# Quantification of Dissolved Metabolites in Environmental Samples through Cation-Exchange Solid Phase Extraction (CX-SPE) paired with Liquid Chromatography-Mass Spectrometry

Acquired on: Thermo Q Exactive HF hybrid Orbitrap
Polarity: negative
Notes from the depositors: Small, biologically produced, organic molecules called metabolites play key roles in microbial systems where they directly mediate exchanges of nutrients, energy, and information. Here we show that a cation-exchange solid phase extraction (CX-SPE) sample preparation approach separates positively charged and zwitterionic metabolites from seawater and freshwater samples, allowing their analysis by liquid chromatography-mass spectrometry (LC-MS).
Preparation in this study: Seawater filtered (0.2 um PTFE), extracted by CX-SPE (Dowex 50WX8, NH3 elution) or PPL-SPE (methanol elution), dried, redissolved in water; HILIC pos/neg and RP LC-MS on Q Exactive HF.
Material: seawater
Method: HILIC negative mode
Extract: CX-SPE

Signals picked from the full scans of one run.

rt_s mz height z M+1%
4 212.075 2.2e8 1 11
4 210.059 4.0e7 1 10
4 226.054 5.2e6 1 10
4 141.001 5.1e6 1 7
4 182.028 4.0e6 1 8
4 184.007 3.4e6 1 6
4 228.070 1.3e6 1 12
4 208.044 7.5e5 1 9
4 225.046 4.1e5 - -
5 244.065 3.7e5 - -
6 79.956 5.2e5 - -
6 69.008 3.2e5 - -
8 61.987 1.1e7 - -
8 85.999 9.8e6 - -
8 66.009 1.1e6 - -
9 116.928 1.6e7 - -
9 96.959 2.1e6 - -
9 80.964 1.8e6 - -
9 194.906 1.4e6 - -
9 82.040 9.2e5 - -
9 99.925 5.8e5 - -
9 88.003 4.0e5 - -
9 115.003 3.7e5 - -
14 156.012 7.9e6 1 6
15 139.006 3.6e5 - -
16 107.035 1.2e6 - -
16 90.009 3.7e5 - -
16 147.067 3.6e5 - -
23 237.125 4.3e5 - -
28 65.013 1.2e6 - -
28 91.029 1.1e6 - -
28 92.024 7.1e5 - -
28 86.024 4.7e5 - -
28 66.009 3.1e5 - -
31 96.976 3.1e5 - -
33 107.043 5.3e5 - -
33 131.035 4.2e5 - -
33 159.067 3.6e5 - -
34 105.045 4.5e5 - -
34 96.976 3.3e5 - -
39 96.976 3.1e5 - -
46 139.006 4.0e5 - -
47 96.976 3.4e5 - -
60 96.976 3.8e5 - -
61 107.035 1.6e6 - -
61 132.056 9.8e5 - -
61 120.056 6.9e5 1 6
61 145.051 6.5e5 1 8
61 105.045 5.2e5 - -
61 130.040 4.9e5 1 7
61 118.040 4.2e5 - -
61 123.055 3.7e5 1 9
61 157.051 3.6e5 1 16
61 131.035 3.6e5 1 8
61 134.035 3.5e5 - -
62 92.024 6.8e5 1 7
62 136.051 4.7e5 1 6
62 122.035 3.3e5 - -
68 96.976 3.7e5 - -
69 95.979 5.2e5 - -
76 81.045 5.4e5 - -
76 124.051 3.4e5 - -
83 256.022 3.6e5 - -
84 239.068 1.9e7 1 11
84 238.072 3.9e6 - -
85 222.077 4.5e6 1 11
85 252.088 4.8e5 - -
85 421.113 4.7e5 1 28
86 255.026 8.2e5 1 10
86 224.056 7.0e5 - -
87 199.170 1.5e6 1 13
88 210.041 7.5e6 1 8
88 227.990 8.5e5 1 6
88 326.086 5.7e5 1 25
89 226.995 5.4e5 - -
89 224.093 4.1e5 - -
89 82.029 3.7e5 - -
89 185.154 3.4e5 - -
90 211.036 5.7e6 1 9
90 241.047 3.4e6 1 8
90 83.024 1.5e6 - -
90 91.029 1.4e6 - -
90 92.024 9.5e5 - -
90 82.040 8.5e5 - -
90 255.103 7.2e5 1 15
90 187.134 5.2e5 1 15
90 68.013 4.9e5 - -
90 233.020 4.4e5 1 13
90 110.035 4.3e5 - -
90 237.129 4.3e5 - -
91 171.139 4.3e6 1 10
91 61.987 2.3e6 - -
92 196.025 1.0e6 1 14
92 210.023 6.0e5 - -
92 213.150 5.4e5 1 19
93 253.087 4.7e6 1 15
93 173.118 1.3e6 - -
93 197.020 6.6e5 - -
93 209.097 5.6e5 - -
93 208.061 3.1e5 - -
